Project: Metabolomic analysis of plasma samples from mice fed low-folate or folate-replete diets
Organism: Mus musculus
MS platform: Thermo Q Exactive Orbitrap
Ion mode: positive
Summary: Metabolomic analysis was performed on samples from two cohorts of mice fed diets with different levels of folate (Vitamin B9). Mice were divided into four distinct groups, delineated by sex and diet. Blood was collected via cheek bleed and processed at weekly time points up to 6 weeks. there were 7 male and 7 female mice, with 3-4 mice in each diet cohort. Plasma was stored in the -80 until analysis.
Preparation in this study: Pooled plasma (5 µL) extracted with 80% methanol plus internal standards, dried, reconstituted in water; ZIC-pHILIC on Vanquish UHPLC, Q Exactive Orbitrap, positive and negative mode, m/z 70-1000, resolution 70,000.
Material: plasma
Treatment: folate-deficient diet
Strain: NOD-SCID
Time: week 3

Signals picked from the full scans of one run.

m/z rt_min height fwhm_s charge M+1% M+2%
173.081 2.48 2.2e5 15 - - -
273.144 2.48 1.8e5 28 - - -
829.752 2.48 1.3e5 11 - - -
242.175 2.48 1.1e5 14 - - -
123.092 2.48 1.1e5 11 - - -
636.556 2.48 8.8e4 8 - - -
341.181 2.48 8.7e4 5 - - -
212.106 2.50 3.6e5 62 - - -
204.037 2.50 2.9e5 14 - - -
199.108 2.50 2.7e5 37 - - -
171.102 2.50 1.5e5 6 - - -
502.292 2.50 7.9e4 6 - - -
176.038 2.52 3.1e5 20 - - -
140.071 2.52 3.1e5 20 - - -
137.071 2.52 1.7e5 15 - - -
122.060 2.52 1.5e5 7 - - -
126.055 2.52 1.2e5 15 - - -
146.117 2.52 1.2e5 8 - - -
252.144 2.52 1.1e5 14 - - -
837.547 2.52 1.0e5 15 - - -
796.523 2.52 1.0e5 39 - - -
166.123 2.52 8.5e4 11 - - -
167.154 2.54 1.3e5 13 - - -
156.065 2.54 1.2e5 19 - - -
250.988 2.54 1.1e5 138 - - -
602.348 2.54 1.1e5 13 - - -
136.076 2.54 1.1e5 13 - - -
187.108 2.56 1.5e5 23 - - -
200.128 2.56 1.4e5 38 - - -
786.523 2.56 9.3e4 7 - - -
80.049 2.56 8.8e4 11 - - -
138.091 2.58 6.9e5 13 - - -
173.092 2.58 5.5e5 15 - - -
144.102 2.58 2.2e5 23 - - -
766.572 2.58 1.4e5 20 - - -
195.074 2.58 1.3e5 11 - - -
131.090 2.58 1.3e5 14 - - -
87.623 2.58 1.0e5 5 - - -
111.044 2.60 3.3e5 18 - - -
110.060 2.60 1.9e5 23 - - -
570.352 2.60 1.8e5 18 - - -
89.729 2.60 1.3e5 13 - - -
366.210 2.60 1.3e5 9 - - -
209.069 2.60 1.2e5 14 - - -
476.306 2.62 7.7e5 8 1 18 -
84.508 2.62 4.3e5 7 - - -
244.191 2.62 3.4e5 12 - - -
345.231 2.62 3.2e5 9 - - -
564.358 2.62 2.3e5 8 - - -
156.138 2.62 2.1e5 55 - - -
343.295 2.62 1.5e5 6 - - -
385.760 2.62 1.4e5 42 - - -
434.334 2.62 1.3e5 50 - - -
135.096 2.62 1.2e5 17 - - -
371.315 2.62 1.0e5 8 - - -
116.016 2.64 4.0e5 12 - - -
195.084 2.64 3.0e5 28 - - -
153.101 2.64 1.4e5 13 - - -
328.204 2.64 1.3e5 8 - - -
764.520 2.64 1.1e5 20 - - -
132.066 2.64 1.1e5 32 - - -
769.591 2.64 9.7e4 17 - - -
103.087 2.66 4.6e5 10 - - -
110.071 2.66 2.3e5 14 - - -
101.071 2.66 1.6e5 24 - - -
900.800 2.66 9.9e4 19 - - -
332.331 2.66 9.5e4 20 - - -
796.616 2.66 9.3e4 15 - - -
165.091 2.68 1.4e5 26 - - -
164.047 2.68 1.3e5 11 - - -
87.623 2.68 1.1e5 8 - - -
98.984 2.68 1.0e5 8 - - -
127.112 2.68 8.8e4 23 - - -
251.037 2.70 3.6e5 10 - - -
187.097 2.70 2.5e5 31 - - -
141.091 2.70 2.3e5 19 - - -
162.076 2.70 2.1e5 34 - - -
88.039 2.70 1.5e5 17 - - -
746.568 2.70 1.1e5 32 - - -
208.191 2.70 1.1e5 12 - - -
203.102 2.70 1.1e5 13 - - -
129.066 2.70 1.0e5 17 - - -
619.162 2.70 7.3e4 17 - - -
132.102 2.72 4.3e5 17 - - -
181.072 2.72 4.1e5 13 - - -
153.139 2.72 4.0e5 13 - - -
76.039 2.72 3.9e5 30 - - -
91.054 2.72 2.4e5 33 - - -
308.137 2.72 1.5e5 25 - - -
253.191 2.72 1.1e5 19 - - -
126.091 2.72 1.1e5 144 - - -
136.100 2.72 1.0e5 14 - - -
120.056 2.72 1.0e5 10 - - -
151.112 2.72 9.6e4 11 - - -
204.087 2.74 5.1e5 32 - - -
621.313 2.74 1.0e5 10 - - -
212.128 2.74 9.9e4 15 - - -
838.559 2.74 8.5e4 10 - - -
202.167 2.76 2.1e5 20 - - -
213.113 2.76 2.0e5 51 - - -
